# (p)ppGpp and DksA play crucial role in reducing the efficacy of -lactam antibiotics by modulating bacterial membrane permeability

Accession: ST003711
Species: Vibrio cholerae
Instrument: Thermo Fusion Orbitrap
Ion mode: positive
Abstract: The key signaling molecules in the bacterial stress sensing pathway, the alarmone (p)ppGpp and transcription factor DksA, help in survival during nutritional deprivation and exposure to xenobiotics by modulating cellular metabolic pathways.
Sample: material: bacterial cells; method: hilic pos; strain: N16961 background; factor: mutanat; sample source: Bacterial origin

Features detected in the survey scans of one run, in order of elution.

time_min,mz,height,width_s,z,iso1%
2.73,217.1548,1.0e4,9,-,-
2.73,351.3300,4.8e3,16,-,-
2.76,473.2649,1.9e4,7,-,-
2.76,244.2635,1.9e4,11,-,-
2.76,453.1674,1.9e4,9,-,-
2.76,314.3420,1.8e4,9,-,-
2.76,738.5279,1.4e4,14,-,-
2.76,433.2417,1.0e4,18,-,-
2.76,779.8496,8.9e3,18,-,-
2.76,771.8609,7.9e3,11,-,-
2.76,201.1598,6.7e3,11,-,-
2.76,780.8106,6.0e3,23,-,-
2.76,823.7049,5.1e3,21,-,-
2.79,290.2843,2.4e4,9,-,-
2.79,269.1011,1.3e4,23,-,-
2.79,312.3261,1.3e4,9,-,-
2.79,288.1917,8.6e3,14,-,-
2.79,252.1806,7.3e3,58,-,-
2.79,256.2635,7.1e3,270,-,-
2.79,266.0884,6.6e3,16,-,-
2.79,602.4708,6.5e3,23,-,-
2.79,890.4130,5.9e3,25,-,-
2.79,235.1190,5.6e3,12,-,-
2.79,548.5064,5.1e3,39,-,-
2.79,164.0567,4.8e3,11,-,-
2.79,268.8314,4.8e3,18,-,-
2.79,136.1050,4.7e3,30,-,-
2.79,778.8133,4.6e3,23,-,-
2.82,353.2224,2.8e4,181,-,-
2.82,293.1910,1.7e4,7,-,-
2.82,412.3211,1.3e4,7,-,-
2.82,513.5723,6.8e3,43,-,-
2.82,497.5984,6.5e3,44,-,-
2.82,604.4679,6.1e3,32,-,-
2.82,904.3897,5.6e3,14,-,-
2.82,848.5544,5.6e3,14,-,-
2.82,873.4773,5.2e3,9,-,-
2.82,870.5195,5.1e3,11,-,-
2.82,555.5570,5.0e3,21,-,-
2.82,207.1591,4.7e3,25,-,-
2.82,491.2682,4.7e3,18,-,-
2.82,306.2640,4.5e3,32,-,-
2.82,920.3640,4.4e3,21,-,-
2.85,470.5792,2.7e4,48,-,-
2.85,346.3105,2.1e4,12,1,29
2.85,392.6521,1.8e4,53,-,-
2.85,560.4858,1.5e4,16,-,-
2.85,544.5117,1.5e4,18,-,-
2.85,454.6051,1.4e4,53,-,-
2.85,414.6181,1.4e4,48,-,-
2.85,291.0492,1.1e4,18,-,-
2.85,466.5847,1.1e4,48,-,-
2.85,562.4832,1.0e4,14,-,-
2.85,380.6726,9.8e3,28,-,-
2.85,618.4445,9.2e3,43,-,-
2.85,903.4289,9.1e3,20,-,-
2.85,899.4342,7.4e3,21,-,-
2.85,490.5480,7.2e3,34,-,-
2.85,318.2024,6.9e3,12,-,-
2.85,306.7398,6.8e3,23,-,-
2.85,450.6109,6.6e3,41,-,-
2.85,929.3139,6.5e3,16,-,-
2.85,636.4156,6.3e3,9,-,-
2.85,352.3058,6.3e3,55,-,-
2.85,892.4099,6.2e3,12,-,-
2.85,910.3815,6.0e3,12,-,-
2.85,582.4226,5.9e3,20,-,-
2.85,676.4033,5.5e3,11,-,-
2.85,493.6038,5.4e3,28,-,-
2.85,694.3746,5.1e3,11,-,-
2.85,550.6287,5.0e3,55,-,-
2.85,159.1128,4.7e3,25,-,-
2.88,321.1657,3.4e4,9,-,-
2.88,394.6494,3.1e4,48,-,-
2.88,468.5820,2.3e4,48,-,-
2.88,484.5559,1.9e4,48,-,-
2.88,336.0456,1.8e4,9,-,-
2.88,186.0761,1.7e4,9,-,-
2.88,189.0734,1.6e4,16,-,-
2.88,204.0282,1.6e4,18,-,-
2.88,425.9523,1.5e4,9,-,-
2.88,205.0473,1.5e4,14,-,-
2.88,138.0550,1.1e4,9,-,-
2.88,528.5378,9.5e3,20,-,-
2.88,409.9783,9.1e3,7,-,-
2.88,620.4416,8.8e3,18,-,-
2.88,297.2174,7.7e3,25,-,-
2.88,344.2657,7.2e3,43,-,-
2.88,396.3320,7.1e3,69,-,-
2.88,616.4472,6.9e3,41,-,-
2.88,423.6657,6.8e3,14,-,-
2.88,511.5751,6.7e3,43,-,-
2.88,438.3791,6.7e3,83,-,-
2.88,284.8054,6.2e3,14,-,-
2.88,871.4808,6.2e3,14,-,-
2.88,924.3584,6.0e3,21,-,-
2.88,134.0635,5.9e3,71,-,-
2.88,834.6491,5.7e3,12,-,-
2.88,509.5775,5.5e3,9,-,-
2.88,118.1227,4.9e3,32,-,-
2.91,410.6234,2.7e4,48,-,-
2.91,244.7870,2.4e4,51,-,-
2.91,322.7140,2.2e4,50,-,-
2.91,276.2684,2.0e4,7,-,-
2.91,316.3092,1.5e4,7,-,-
2.91,363.7097,1.5e4,48,-,-
2.91,452.6079,1.4e4,48,-,-
2.91,340.6855,1.3e4,57,-,-
2.91,546.5090,1.1e4,46,-,-
2.91,558.4885,1.0e4,46,-,-
2.91,758.2218,9.7e3,186,-,-
2.91,445.1202,8.6e3,73,-,-
2.91,302.7457,8.0e3,20,-,-
2.91,571.5307,7.3e3,41,-,-
2.91,439.6398,7.1e3,46,-,-
2.91,306.2428,7.1e3,165,-,-
2.91,634.4182,6.7e3,28,-,-
2.91,264.2534,6.2e3,66,-,-
2.91,349.7331,6.1e3,27,-,-
2.91,479.6270,5.6e3,14,-,-
2.91,569.5336,5.5e3,12,-,-
2.91,865.5644,5.3e3,11,-,-
2.91,782.8074,5.2e3,14,-,-
2.91,199.2057,5.1e3,11,-,-
2.91,587.5049,5.0e3,16,-,-
2.91,184.1445,5.0e3,37,-,-
2.91,839.2890,4.9e3,23,-,-
2.94,320.7167,3.7e4,50,-,-
2.94,126.0663,2.9e4,18,-,-
2.94,396.6467,2.4e4,20,-,-
2.94,162.0584,2.2e4,7,-,-
2.94,289.7772,1.5e4,21,-,-
2.94,378.6754,1.2e4,48,-,-
2.94,421.6683,1.1e4,18,-,-
2.94,354.2851,1.1e4,204,-,-
2.94,318.1912,1.1e4,21,-,-
2.94,365.7072,9.4e3,16,-,-
2.94,419.6711,7.8e3,18,-,-
2.94,376.6782,7.4e3,50,-,-
2.94,485.3589,7.4e3,7,-,-
2.94,435.6451,6.9e3,25,-,-
2.94,950.2432,6.8e3,14,-,-
2.94,692.3771,6.0e3,16,-,-
2.94,502.2650,6.0e3,7,-,-
2.94,172.1526,5.6e3,23,-,-
2.94,948.2455,5.5e3,23,-,-
2.94,686.2009,5.4e3,48,-,-
2.94,164.0221,4.8e3,12,-,-
2.94,643.4662,4.3e3,14,-,-
2.97,346.2225,4.2e4,5,1,22
2.97,385.3426,3.7e4,9,-,-
2.97,490.2648,1.8e4,168,-,-
2.97,302.2842,1.2e4,14,-,-
2.97,415.1016,1.1e4,25,-,-
2.97,155.0540,1.0e4,7,-,-
2.97,174.1278,1.0e4,204,-,-
2.97,530.5350,7.4e3,46,-,-
2.97,660.4892,6.8e3,51,-,-
2.97,482.4052,6.4e3,129,-,-
2.97,328.2232,6.4e3,16,-,-
2.97,300.2017,5.8e3,78,-,-
2.97,298.1149,5.7e3,12,-,-
2.97,409.2715,5.7e3,12,-,-
2.97,813.7200,4.7e3,21,-,-
2.97,764.3491,4.5e3,25,-,-
3.00,171.0279,1.8e4,16,-,-
3.00,127.0728,1.1e4,16,-,-
3.00,440.3582,8.4e3,90,-,-
3.00,537.1659,7.8e3,236,-,-
3.00,272.1858,7.8e3,9,-,-
3.00,201.0522,6.7e3,7,-,-
3.00,386.2651,6.6e3,18,-,-
3.00,570.4577,5.1e3,16,-,-
3.00,364.3423,4.7e3,11,-,-
3.00,336.0707,4.5e3,14,-,-
3.03,231.1704,3.6e4,7,-,-
3.03,233.1496,2.8e4,7,-,-
3.03,237.1094,1.1e4,7,-,-
3.03,255.2431,6.4e3,277,-,-
3.03,236.9153,6.2e3,167,-,-
3.05,446.2608,3.9e4,9,-,-
3.05,384.7721,2.0e4,9,2,37
3.05,270.3156,1.2e4,7,-,-
3.05,304.1868,9.8e3,9,-,-
3.05,215.2230,9.5e3,14,-,-
3.08,367.3108,4.1e4,9,-,-
3.08,348.3262,3.9e4,7,-,-
3.08,150.1125,3.1e4,9,-,-
3.08,203.1390,2.7e4,9,-,-
3.08,345.2133,1.5e4,7,-,-
3.08,290.1710,1.4e4,9,-,-
3.08,254.9668,1.4e4,9,-,-
3.08,276.1554,1.3e4,7,-,-
3.08,112.0357,1.0e4,14,-,-
3.08,525.2808,5.3e3,12,-,-
3.08,299.0541,4.4e3,9,-,-
3.11,229.1546,1.7e4,11,-,-
3.11,111.9812,8.6e3,16,-,-
3.11,484.3846,8.4e3,92,-,-
3.11,94.0401,6.3e3,9,-,-
3.11,139.0696,4.6e3,25,-,-
3.14,377.1456,4.2e4,25,1,21
3.14,219.1340,4.1e4,9,-,-
3.14,153.0407,4.1e4,7,-,-
3.14,244.2635,3.9e4,7,-,-
3.14,360.9947,3.7e4,7,-,-
3.14,291.2278,3.1e4,7,-,-
3.14,361.1395,3.0e4,7,-,-
3.14,228.2322,1.5e4,202,-,-
3.14,113.0571,8.1e3,16,-,-
3.14,281.8977,7.1e3,14,-,-
3.14,189.9604,6.9e3,14,-,-
3.14,151.0035,6.6e3,14,-,-
3.14,453.3437,5.2e3,18,-,-
3.17,187.9623,3.4e4,18,-,-
3.17,410.2054,3.2e4,7,-,-
3.17,214.2530,2.9e4,9,-,-
3.17,95.0241,2.3e4,20,-,-
3.17,112.0655,1.5e4,12,-,-
3.17,260.1606,1.3e4,16,-,-
3.17,430.3024,1.2e4,7,-,-
3.17,297.8716,1.0e4,14,-,-
3.17,207.9651,1.0e4,11,-,-
3.17,260.1856,9.4e3,23,-,-
3.17,373.8014,8.2e3,14,-,-
3.17,223.9389,7.2e3,14,-,-
3.17,355.8302,7.1e3,16,-,-
3.17,611.1849,7.0e3,248,-,-
3.17,223.1356,6.7e3,12,-,-
3.17,522.5974,6.5e3,170,-,-
3.17,104.9924,5.4e3,32,-,-
3.20,287.7798,2.6e4,37,-,-
3.20,213.8472,2.0e4,39,-,-
3.20,171.9884,1.9e4,16,-,-
3.20,357.8275,9.7e3,12,-,-
3.20,207.0798,8.6e3,14,-,-
3.20,431.7601,8.0e3,11,-,-
3.20,458.7792,6.8e3,7,-,-
3.20,112.0618,6.7e3,14,-,-
3.20,215.8446,6.7e3,62,-,-
3.20,286.2378,6.5e3,18,-,-
3.20,299.8689,6.3e3,14,-,-
3.20,456.7818,5.6e3,7,-,-
3.20,263.2492,5.4e3,21,-,-
3.20,534.7090,5.2e3,11,-,-
3.23,139.9147,2.7e4,129,-,-
3.23,170.1037,2.6e4,20,-,-
3.23,192.1747,2.3e4,5,-,-
3.23,521.6667,1.1e4,14,-,-
3.23,507.6900,1.0e4,11,-,-
3.23,505.6927,9.6e3,12,-,-
3.23,497.5983,8.9e3,39,-,-
3.23,485.3588,8.6e3,9,-,-
3.23,523.6640,8.5e3,14,-,-
3.23,511.5748,8.1e3,34,-,-
3.23,94.9297,6.3e3,30,-,-
3.23,479.6271,5.9e3,14,-,-
3.23,548.6858,5.8e3,11,-,-
3.26,293.2435,1.6e4,14,-,-
3.26,277.2651,1.1e4,99,-,-
3.26,481.6241,6.5e3,27,-,-
3.26,141.9128,5.7e3,28,-,-
3.26,526.4315,5.4e3,66,-,-
3.26,731.4853,4.8e3,9,-,-
3.26,573.5283,4.7e3,14,-,-
3.26,314.7987,4.5e3,30,-,-
3.29,477.3092,4.3e4,7,1,28
3.29,274.2741,4.3e4,7,-,-
3.29,258.1701,3.5e4,7,-,-
3.29,754.9259,3.4e4,12,-,-
3.29,775.8553,3.3e4,9,-,-
3.29,752.9290,3.1e4,11,-,-
3.29,756.9229,3.1e4,11,-,-
3.29,796.7846,3.0e4,7,-,-
3.29,777.8525,2.9e4,7,-,-
3.29,794.7873,2.4e4,7,-,-
3.29,798.7819,2.4e4,9,-,-
3.29,817.7136,2.3e4,30,-,-
3.29,773.8581,2.2e4,7,-,-
3.29,779.8496,2.1e4,5,-,-
3.29,815.7164,1.8e4,30,-,-
3.29,819.7107,1.7e4,30,-,-
3.29,738.5284,1.5e4,9,-,-
3.29,822.6691,1.4e4,28,-,-
3.29,801.7397,1.3e4,32,-,-
3.29,799.7426,1.3e4,18,-,-
3.29,820.6721,1.3e4,30,-,-
3.29,534.2911,1.2e4,41,-,-
3.29,189.0870,9.4e3,9,-,-
3.29,826.6635,8.9e3,28,-,-
3.29,616.4631,8.7e3,71,-,-
3.29,572.4370,8.3e3,108,-,-
3.29,784.8046,8.0e3,21,-,-
3.29,805.7343,7.3e3,34,-,-
3.29,526.5405,6.5e3,28,-,-
3.29,797.7450,6.1e3,19,-,-
3.29,124.0870,5.4e3,48,-,-
3.29,760.2195,4.7e3,11,-,-
3.29,196.9524,4.2e3,32,-,-
3.32,227.0429,1.8e4,12,-,-
3.32,564.3380,1.1e4,46,-,-
3.32,116.0529,7.9e3,78,-,-
3.32,600.4727,6.9e3,23,-,-
3.32,450.6106,6.8e3,39,-,-
3.32,922.3602,5.6e3,25,-,-
3.32,493.6036,5.5e3,34,-,-
3.32,331.7616,5.3e3,23,-,-
3.32,704.5159,4.8e3,55,-,-
3.32,945.2875,4.6e3,9,-,-
3.32,676.4029,4.2e3,14,-,-
3.35,264.7554,2.5e4,42,-,-
3.35,380.1314,2.0e4,7,-,-
3.35,361.7123,1.4e4,37,-,-
3.35,271.8058,1.2e4,39,-,-
3.35,868.5224,7.5e3,37,-,-
3.35,634.4183,6.5e3,30,-,-
3.35,291.7748,5.5e3,44,-,-
3.35,284.8054,5.0e3,21,-,-
3.38,838.6432,1.8e4,30,-,-
3.38,162.0761,1.7e4,11,-,-
3.38,220.1180,1.4e4,9,-,-
3.38,528.4108,1.0e4,69,-,-
3.38,530.5350,7.2e3,34,-,-
3.38,571.5307,7.2e3,39,-,-
3.38,910.3806,6.6e3,27,-,-
3.38,850.5515,6.5e3,27,-,-
3.38,427.3783,6.2e3,23,-,-
3.38,844.6347,5.6e3,34,-,-
3.41,546.5090,1.0e4,34,-,-
3.41,878.5041,8.7e3,23,-,-
3.41,927.3158,7.9e3,25,-,-
3.41,436.2543,7.7e3,186,-,-
3.41,636.4157,7.4e3,28,-,-
3.41,834.6488,7.0e3,23,-,-
3.41,358.2335,6.8e3,11,-,-
3.41,169.0373,6.1e3,16,-,-
3.41,266.7531,5.5e3,34,-,-
3.41,107.0704,5.5e3,35,-,-
3.41,490.5480,4.6e3,25,-,-
3.41,240.8661,4.4e3,18,-,-
3.41,292.0733,4.2e3,16,-,-
3.44,200.1646,1.5e4,12,-,-
3.44,542.5144,1.3e4,21,-,-
3.44,602.4705,7.7e3,34,-,-
3.44,924.3578,6.3e3,27,-,-
3.44,302.2326,6.1e3,32,-,-
3.44,280.1625,5.5e3,14,-,-
3.44,267.1718,4.8e3,12,-,-
3.44,934.2685,4.6e3,9,-,-
3.44,846.5563,4.5e3,11,-,-
3.47,620.4415,6.6e3,35,-,-
3.47,376.6780,5.8e3,30,-,-
3.47,308.0412,5.5e3,21,-,-
3.47,540.5171,4.6e3,12,-,-
3.47,329.7644,4.3e3,11,-,-
3.47,870.5193,4.2e3,23,-,-
3.50,202.2140,3.3e4,9,-,-
3.50,818.3595,1.2e4,119,1,47
3.50,827.6242,6.7e3,25,-,-
3.50,474.5738,6.0e3,28,-,-
3.50,306.7398,5.9e3,23,-,-
3.50,890.4123,5.5e3,23,-,-
3.50,420.9298,5.3e3,18,-,-
3.50,871.4806,5.3e3,27,-,-
3.50,694.3737,4.5e3,27,-,-
3.50,468.3895,4.5e3,14,-,-
3.50,881.4626,4.3e3,14,-,-
3.53,202.9459,3.5e4,9,-,-
3.53,201.4186,3.5e4,9,-,-
3.53,296.2098,1.6e4,9,-,-
3.53,861.5699,1.2e4,28,-,-
3.53,908.3837,9.9e3,27,-,-
3.53,863.5670,9.6e3,27,-,-
3.53,418.9323,9.2e3,19,-,-
3.53,305.0283,9.0e3,21,-,-
3.53,172.8514,8.1e3,27,-,-
3.53,903.4285,7.6e3,34,-,-
3.53,435.6449,7.2e3,35,-,-
3.53,289.2374,6.8e3,60,-,-
3.53,302.7456,6.6e3,35,-,-
3.53,285.0828,6.1e3,16,-,-
3.53,270.9380,5.9e3,14,-,-
3.53,848.5537,5.4e3,27,-,-
3.53,123.0917,5.1e3,12,-,-
3.53,829.6219,4.8e3,28,-,-
3.53,205.0858,4.5e3,27,-,-
3.53,274.2458,4.3e3,37,-,-
3.56,434.3124,3.7e4,7,-,-
3.56,202.2167,3.5e4,7,-,-
3.56,202.2073,3.2e4,11,-,-
3.56,202.1536,3.0e4,9,-,-
3.56,414.2152,2.9e4,7,-,-
3.56,738.5276,2.3e4,14,-,-
3.56,224.0778,1.8e4,19,-,-
3.56,202.0107,1.8e4,11,-,-
3.56,843.5985,1.4e4,32,-,-
3.56,887.4545,1.1e4,30,-,-
3.56,841.6016,1.0e4,101,-,-
3.56,286.9120,9.6e3,12,-,-
3.56,262.0336,8.7e3,18,-,-
